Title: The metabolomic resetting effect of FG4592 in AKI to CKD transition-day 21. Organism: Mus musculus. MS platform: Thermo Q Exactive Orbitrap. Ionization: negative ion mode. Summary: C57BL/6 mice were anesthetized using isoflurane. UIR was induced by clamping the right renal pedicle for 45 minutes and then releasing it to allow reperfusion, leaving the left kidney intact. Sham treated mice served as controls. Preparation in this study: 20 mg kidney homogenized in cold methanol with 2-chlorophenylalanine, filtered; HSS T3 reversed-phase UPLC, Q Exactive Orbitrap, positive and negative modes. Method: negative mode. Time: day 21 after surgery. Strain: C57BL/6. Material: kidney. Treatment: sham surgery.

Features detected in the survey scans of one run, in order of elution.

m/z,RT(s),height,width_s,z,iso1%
145.922,809,1.2e5,36,-,-
178.843,809,1.1e5,25,-,-
463.096,809,1.1e5,11,-,-
269.034,809,1.0e5,30,-,-
100.924,809,9.3e4,28,-,-
722.515,809,6.6e4,25,-,-
544.104,809,6.1e4,11,-,-
515.086,810,5.1e5,17,-,-
609.215,810,3.6e5,8,-,-
112.998,810,3.5e5,139,-,-
517.083,810,3.0e5,17,-,-
819.561,810,3.0e5,72,-,-
153.030,810,1.5e5,211,-,-
233.154,810,1.5e5,14,-,-
200.029,810,1.3e5,112,-,-
327.219,810,1.2e5,131,-,-
526.116,810,1.0e5,16,-,-
101.932,810,8.7e4,12,-,-
465.057,810,8.6e4,42,-,-
501.057,810,7.3e4,16,-,-
347.012,812,3.4e5,41,1,27
138.889,812,2.5e5,17,-,-
485.093,812,1.9e5,41,-,-
150.888,812,1.8e5,22,-,-
394.263,812,1.4e5,31,-,-
462.099,812,1.4e5,37,-,-
586.330,812,1.2e5,22,-,-
540.077,812,8.4e4,44,-,-
449.175,814,3.3e5,11,-,-
161.913,814,2.4e5,99,-,-
104.034,814,2.2e5,222,-,-
524.094,814,2.1e5,34,1,36
405.232,814,1.8e5,81,-,-
180.841,814,1.5e5,17,-,-
92.673,814,1.4e5,9,-,-
592.364,814,1.4e5,16,-,-
558.334,814,1.1e5,16,-,-
624.354,814,8.2e4,9,-,-
686.332,815,5.0e5,5,-,-
281.213,815,4.9e5,8,-,-
559.308,815,2.5e5,8,1,30
508.342,815,2.0e5,16,-,-
474.263,815,1.6e5,9,-,-
648.471,815,6.1e4,12,-,-
147.065,815,5.2e4,22,-,-
662.333,817,5.0e5,5,-,-
743.546,817,9.0e4,59,-,-
150.055,817,8.5e4,47,-,-
585.354,817,8.3e4,12,-,-
748.571,817,8.1e4,33,-,-
257.070,817,7.7e4,28,-,-
840.538,817,7.1e4,61,-,-
185.081,817,6.6e4,25,-,-
377.249,817,5.7e4,11,-,-
194.082,818,4.7e5,5,-,-
310.211,818,2.1e5,9,-,-
739.917,818,1.0e5,20,-,-
196.984,818,7.8e4,19,-,-
94.509,818,6.2e4,31,-,-
257.213,818,6.1e4,6,-,-
522.264,820,4.6e5,8,1,33
293.213,820,3.1e5,13,-,-
638.333,820,2.8e5,13,1,28
134.895,820,2.0e5,23,-,-
492.319,820,8.0e4,13,-,-
146.965,820,7.3e4,9,-,-
158.045,820,4.9e4,11,-,-
371.067,821,4.0e5,9,-,-
291.200,821,2.8e5,9,-,-
131.090,821,2.4e5,173,-,-
535.306,821,2.4e5,6,-,-
515.125,821,8.0e4,20,-,-
133.049,821,6.7e4,20,-,-
405.090,821,6.4e4,14,-,-
139.050,821,4.7e4,9,-,-
771.396,823,3.0e5,6,1,45
747.568,823,2.0e5,53,-,-
877.581,823,1.4e5,34,1,50
757.380,823,1.3e5,6,-,-
830.592,823,1.0e5,34,-,-
652.385,823,1.0e5,19,-,-
777.550,823,9.2e4,30,-,-
759.503,823,8.3e4,13,-,-
153.055,823,6.1e4,9,-,-
505.180,823,5.7e4,11,-,-
740.420,823,4.7e4,14,-,-
295.228,825,3.7e5,6,-,-
357.123,825,3.1e5,8,-,-
140.985,825,2.3e5,135,-,-
435.253,825,1.8e5,6,-,-
311.118,825,1.7e5,11,-,-
782.536,825,1.3e5,45,1,62
791.545,825,8.7e4,28,-,-
94.509,825,7.9e4,14,-,-
126.928,825,7.3e4,22,-,-
110.035,825,6.3e4,19,-,-
283.104,825,6.1e4,9,-,-
215.010,826,5.3e5,300,-,-
656.344,826,4.2e5,6,-,-
667.310,826,4.0e5,6,-,-
351.186,826,3.9e5,11,1,26
216.854,826,2.8e5,11,-,-
129.037,826,1.9e5,484,-,-
102.055,826,1.3e5,36,-,-
123.019,826,7.8e4,11,-,-
350.271,828,2.6e5,6,-,-
285.078,828,2.3e5,424,-,-
805.581,828,1.7e5,53,-,-
739.416,828,1.3e5,28,-,-
866.556,828,8.2e4,45,-,-
554.384,828,7.7e4,22,-,-
832.609,828,7.3e4,33,-,-
267.197,828,7.2e4,9,-,-
481.333,829,2.4e5,11,-,-
395.257,829,2.4e5,5,-,-
525.115,829,2.2e5,48,-,-
539.076,829,2.0e5,8,-,-
696.374,829,1.9e5,6,-,-
651.883,829,1.5e5,17,-,-
509.102,829,1.4e5,36,-,-
178.025,829,1.1e5,36,-,-
232.925,829,1.0e5,51,-,-
716.525,829,6.8e4,17,-,-
461.099,831,4.4e5,41,-,-
656.321,831,4.3e5,6,1,27
782.500,831,3.9e5,53,-,-
562.316,831,3.7e5,6,-,-
165.934,831,3.3e5,28,-,-
267.233,831,2.9e5,16,-,-
309.208,831,2.5e5,16,-,-
151.014,831,1.9e5,45,-,-
249.150,831,1.8e5,9,-,-
554.348,831,9.9e4,14,-,-
653.163,831,9.6e4,33,-,-
707.388,831,8.9e4,6,-,-
762.510,831,8.9e4,51,-,-
118.015,831,8.8e4,23,-,-
162.055,831,7.3e4,27,-,-
900.562,831,6.1e4,9,-,-
359.296,832,4.2e5,20,1,39
283.265,832,3.0e5,45,-,-
843.561,832,2.6e5,47,-,-
864.590,832,1.8e5,39,-,-
486.149,832,1.4e5,36,-,-
139.014,832,1.4e5,110,-,-
760.514,832,1.1e5,14,-,-
637.524,832,1.0e5,8,-,-
487.090,832,7.6e4,14,-,-
90.729,832,6.8e4,23,-,-
523.332,832,6.7e4,25,-,-
88.039,834,5.6e5,106,-,-
632.322,834,5.5e5,6,1,35
804.577,834,4.0e5,53,-,-
437.268,834,3.9e5,8,-,-
546.283,834,3.2e5,8,-,-
784.552,834,3.2e5,41,-,-
219.051,834,2.9e5,279,-,-
431.317,834,2.8e5,11,-,-
165.074,834,2.5e5,128,-,-
351.255,834,2.4e5,9,-,-
808.551,834,2.4e5,17,-,-
139.928,834,2.1e5,131,-,-
570.341,834,1.9e5,23,-,-
197.066,834,1.9e5,94,-,-
887.588,834,1.9e5,16,-,-
297.120,834,1.8e5,62,-,-
869.576,834,1.8e5,30,-,-
327.234,834,1.7e5,11,-,-
133.998,834,1.6e5,102,-,-
858.680,834,1.3e5,14,-,-
809.411,834,1.1e5,9,-,-
870.625,834,9.2e4,34,-,-
155.045,834,8.9e4,56,-,-
160.061,834,8.8e4,56,-,-
180.841,834,8.6e4,19,-,-
875.565,834,7.9e4,23,-,-
169.015,834,7.4e4,23,-,-
147.019,834,7.4e4,33,-,-
293.213,835,4.8e5,6,-,-
161.009,835,3.6e5,65,-,-
327.113,835,3.6e5,47,-,-
739.369,835,3.5e5,6,-,-
121.003,835,3.0e5,64,-,-
150.990,835,1.9e5,78,-,-
193.050,835,1.5e5,9,-,-
147.044,835,1.2e5,116,-,-
149.987,835,9.3e4,25,-,-
608.322,835,9.2e4,11,-,-
115.058,835,9.0e4,16,-,-
110.023,835,9.0e4,33,-,-
178.087,835,8.5e4,62,-,-
562.226,835,7.8e4,14,-,-
515.219,835,7.4e4,20,-,-
159.938,835,7.3e4,14,-,-
127.050,835,7.0e4,27,-,-
149.023,835,6.5e4,27,-,-
163.060,837,3.4e5,161,-,-
227.077,837,2.7e5,88,-,-
299.260,837,2.3e5,14,-,-
94.003,837,2.2e5,100,-,-
